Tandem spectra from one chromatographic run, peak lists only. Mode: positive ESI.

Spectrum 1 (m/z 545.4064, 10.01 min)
545.4041	999

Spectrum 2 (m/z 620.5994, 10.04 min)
408.4239	261
409.4287	97
426.4313	999
427.4343	283
428.4412	46
540.0038	40

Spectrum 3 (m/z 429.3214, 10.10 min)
255.1221	47
427.3122	52
429.3200	999

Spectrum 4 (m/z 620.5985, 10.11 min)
246.2337	91
282.2717	101
408.4212	187
409.4283	120
426.4324	999
427.4402	233
618.3214	98

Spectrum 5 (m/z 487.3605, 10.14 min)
195.0941	28
223.0946	30
431.3522	26
485.3548	30
487.3595	999

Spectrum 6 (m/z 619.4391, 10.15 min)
195.0997	37
197.0785	27
221.1165	46
277.1394	27
299.2960	27
407.3676	27
426.4311	67
437.2298	26
540.0009	59
617.4219	56
619.4383	999

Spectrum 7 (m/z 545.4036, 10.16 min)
181.0861	52
543.3927	36
545.4018	999

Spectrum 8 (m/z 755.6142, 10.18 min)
195.0968	18
345.2734	21
419.3103	38
420.3242	19
433.3282	122
434.3278	39
447.3470	51
515.4056	22
543.4346	202
544.4451	60
545.4509	24
559.4717	15
752.5202	33
755.6138	999

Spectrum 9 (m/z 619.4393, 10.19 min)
249.1496	31
477.9871	59
540.0043	65
617.4352	50
619.4374	999

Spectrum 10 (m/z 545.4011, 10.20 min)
543.3887	45
545.3989	999

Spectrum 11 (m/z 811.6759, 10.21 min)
475.3679	69
489.3983	154
490.3910	105
613.5237	100
811.6758	999

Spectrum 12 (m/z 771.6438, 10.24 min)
445.3326	43
475.3711	129
476.3785	110
489.3930	169
490.3954	63
557.4505	97
558.4600	53
769.3599	47
769.6296	999
771.6459	911

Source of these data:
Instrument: maXis
Preparation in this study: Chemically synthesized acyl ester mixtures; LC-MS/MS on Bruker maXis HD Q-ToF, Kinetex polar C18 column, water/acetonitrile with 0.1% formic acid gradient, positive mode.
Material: synthetic acyl ester mixture with fatty acid C13:1
Run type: standard
Method: LC-MS/MS, maXis Q-ToF, positive mode
Dataset: Synthetic mixtures of acyl esters
Repository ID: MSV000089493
